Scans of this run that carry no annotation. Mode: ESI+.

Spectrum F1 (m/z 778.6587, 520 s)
peak_mz,relative abundance
778.6572,100
743.6183,78
473.3254,24
221.0463,15
761.6293,10
725.5946,5
725.6179,4
760.6491,4
461.2935,4
143.1527,3
209.0108,3
491.3436,3
658.6155,3
193.0147,3
658.5919,2
701.5873,2
237.0415,2
489.3282,2

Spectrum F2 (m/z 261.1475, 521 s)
peak_mz,relative abundance
98.9768,100
201.0607,32
141.0018,27
140.0034,23
99.9819,21
201.0107,20
141.0417,20
160.0307,14
201.0958,12
158.9995,11
160.0031,4

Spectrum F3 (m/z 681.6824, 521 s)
peak_mz,relative abundance
618.6154,100
664.4524,71
636.6228,36
264.2674,25
681.6733,18
608.3925,15
250.2543,14
600.5948,12
496.2704,9
552.3323,9
495.2684,6
663.6537,5
646.5728,5
607.4117,5
268.2628,5
382.3319,5
370.3615,5
252.2660,5

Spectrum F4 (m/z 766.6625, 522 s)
peak_mz,relative abundance
766.6685,100
88.1135,16
308.2938,9
361.2726,5
102.1305,1
184.0716,1
748.5352,1
625.5199,1
171.1228,1
577.5153,1

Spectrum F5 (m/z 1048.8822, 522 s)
peak_mz,relative abundance
658.6107,100
1048.8804,51
413.2666,12
1031.7955,5
777.5721,2

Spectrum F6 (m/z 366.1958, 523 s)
peak_mz,relative abundance
279.0925,100
88.1125,39
366.1958,28
201.0422,16
201.0477,11
223.1158,10
314.9205,6
279.1174,6
283.1740,4
264.1719,3
102.1279,2
84.0811,2

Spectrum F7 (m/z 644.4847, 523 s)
peak_mz,relative abundance
644.4794,100
459.2719,35
626.6210,17
133.0833,7
290.2875,7
264.2740,5
89.0615,4
278.2895,3
264.2591,3
177.1095,3
342.3157,2

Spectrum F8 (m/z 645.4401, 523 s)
peak_mz,relative abundance
645.4415,100
460.2688,4
383.2141,3
439.2775,2
589.3579,2
401.2226,1
263.2608,1

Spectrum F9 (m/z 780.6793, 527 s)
peak_mz,relative abundance
745.6185,100
721.4760,42
597.4810,40
475.3233,19
727.6116,14
575.5004,12
102.1282,10
744.4650,9
184.0721,8
763.6497,8
223.0459,7
763.6278,7
733.5712,6
715.5671,5
222.0457,5
474.3167,5
146.9832,4
720.6423,4

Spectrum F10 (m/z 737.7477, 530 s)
peak_mz,relative abundance
737.7464,100
88.1133,41
632.6317,28
650.6419,11
264.2671,5
614.6230,2
702.5720,1
579.5311,1
282.2762,1
735.3829,1

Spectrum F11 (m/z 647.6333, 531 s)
peak_mz,relative abundance
612.5934,100
360.3531,10
332.3217,8
629.6191,8
441.2977,7
630.5549,7
347.1797,5
147.1196,3
630.5868,3
429.3695,3
291.1138,2
645.4960,2
385.2386,2
360.3342,2
441.2818,2
630.6169,2
591.3837,2

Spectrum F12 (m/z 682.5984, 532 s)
peak_mz,relative abundance
682.6052,100
385.3437,40
367.3364,26
409.3331,15
523.4699,14
664.6540,13
383.3154,11
665.4612,10
577.5193,6
437.3573,5
283.2424,3
673.6260,3
521.4434,3
495.4456,2
161.1370,2
255.2102,2
647.5817,2
243.2115,2

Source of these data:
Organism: Homo sapiens
Method: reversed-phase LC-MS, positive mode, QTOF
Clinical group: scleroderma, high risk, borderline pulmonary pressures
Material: plasma
Treatment: peak exercise
Data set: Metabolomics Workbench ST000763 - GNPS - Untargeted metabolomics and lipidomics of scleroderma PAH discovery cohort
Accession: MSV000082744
